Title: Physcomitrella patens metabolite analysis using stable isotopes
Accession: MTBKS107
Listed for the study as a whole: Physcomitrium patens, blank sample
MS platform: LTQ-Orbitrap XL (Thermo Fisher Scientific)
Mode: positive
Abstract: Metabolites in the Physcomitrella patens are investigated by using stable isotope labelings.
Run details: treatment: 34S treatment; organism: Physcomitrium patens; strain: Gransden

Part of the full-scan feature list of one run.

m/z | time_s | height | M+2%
273.070 | 1468 | 2.5e4 | -
504.107 | 1468 | 2.4e4 | -
550.112 | 1468 | 2.3e4 | -
311.124 | 1468 | 2.2e4 | -
309.108 | 1468 | 2.2e4 | -
495.245 | 1468 | 1.9e4 | -
540.084 | 1468 | 1.8e4 | -
570.312 | 1468 | 1.8e4 | -
158.961 | 1470 | 8.0e4 | -
461.238 | 1473 | 9.9e4 | -
478.265 | 1473 | 4.0e4 | -
577.266 | 1473 | 2.2e4 | -
1116.062 | 1475 | 6.7e4 | 16
1116.461 | 1475 | 6.3e4 | -
1116.861 | 1475 | 5.8e4 | -
1115.862 | 1475 | 4.3e4 | -
504.317 | 1475 | 2.1e4 | -
748.319 | 1475 | 1.9e4 | -
1116.661 | 1477 | 6.2e4 | -
436.342 | 1477 | 4.6e4 | -
498.218 | 1477 | 3.3e4 | -
304.176 | 1479 | 4.9e4 | -
1269.537 | 1486 | 5.7e4 | 28
725.167 | 1486 | 4.6e4 | 29
352.233 | 1486 | 3.0e4 | -
662.231 | 1486 | 2.8e4 | -
353.121 | 1486 | 2.7e4 | -
427.619 | 1486 | 2.0e4 | -
637.252 | 1486 | 1.7e4 | -
633.256 | 1486 | 1.7e4 | -
354.104 | 1486 | 1.7e4 | -
483.223 | 1488 | 3.2e4 | -
518.260 | 1488 | 2.1e4 | -
532.276 | 1488 | 2.0e4 | -
521.202 | 1488 | 1.9e4 | -
428.228 | 1490 | 8.0e4 | -
464.213 | 1490 | 4.6e4 | -
607.240 | 1490 | 2.4e4 | -
357.626 | 1490 | 1.9e4 | -
617.261 | 1492 | 5.3e4 | 13
635.296 | 1492 | 3.2e4 | -
635.235 | 1492 | 2.4e4 | -
423.668 | 1492 | 2.1e4 | -
588.338 | 1492 | 1.8e4 | -
621.256 | 1494 | 5.4e4 | -
657.253 | 1494 | 3.0e4 | -
366.191 | 1494 | 2.2e4 | -
309.108 | 1496 | 1.1e5 | -
635.288 | 1496 | 8.2e4 | -
638.280 | 1496 | 7.6e4 | -
635.247 | 1496 | 5.9e4 | -
636.257 | 1496 | 4.5e4 | -
102.091 | 1496 | 4.2e4 | -
705.235 | 1496 | 2.5e4 | -
337.113 | 1496 | 2.4e4 | -
734.188 | 1496 | 2.2e4 | -
710.302 | 1498 | 5.0e4 | -
635.301 | 1498 | 4.1e4 | -
748.319 | 1498 | 3.3e4 | -
506.223 | 1500 | 2.5e4 | -
622.259 | 1502 | 1.9e4 | -
419.191 | 1504 | 1.9e4 | -
368.191 | 1504 | 1.7e4 | -
422.670 | 1507 | 5.6e4 | -
423.668 | 1507 | 4.6e4 | -
367.138 | 1507 | 4.0e4 | -
454.228 | 1507 | 3.2e4 | -
438.233 | 1509 | 2.0e4 | -
821.350 | 1514 | 3.0e4 | -
476.249 | 1514 | 2.0e4 | -
158.003 | 1516 | 1.3e5 | -
418.243 | 1519 | 3.8e4 | -
294.191 | 1519 | 1.9e4 | -
354.154 | 1519 | 1.8e4 | -
557.259 | 1524 | 1.5e5 | -
666.333 | 1524 | 4.1e4 | -
209.153 | 1524 | 3.1e4 | -
356.170 | 1526 | 4.5e4 | -
322.165 | 1526 | 4.0e4 | -
604.332 | 1526 | 2.2e4 | -
502.264 | 1528 | 1.0e5 | -
439.196 | 1528 | 9.9e4 | -
552.152 | 1528 | 6.3e4 | -
249.060 | 1528 | 3.3e4 | -
593.179 | 1528 | 2.1e4 | -
428.228 | 1528 | 2.0e4 | -
547.103 | 1528 | 1.9e4 | -
633.255 | 1533 | 3.7e4 | -
539.248 | 1536 | 1.0e5 | -
258.243 | 1536 | 5.0e4 | -
291.195 | 1536 | 4.6e4 | -
602.317 | 1536 | 2.1e4 | -
821.350 | 1536 | 1.8e4 | -
182.985 | 1538 | 1.4e5 | -
574.286 | 1538 | 2.3e4 | -
335.133 | 1541 | 1.3e5 | -
463.126 | 1541 | 9.6e4 | -
431.188 | 1541 | 2.3e4 | -
748.319 | 1543 | 2.3e4 | -
651.266 | 1545 | 1.3e5 | 10
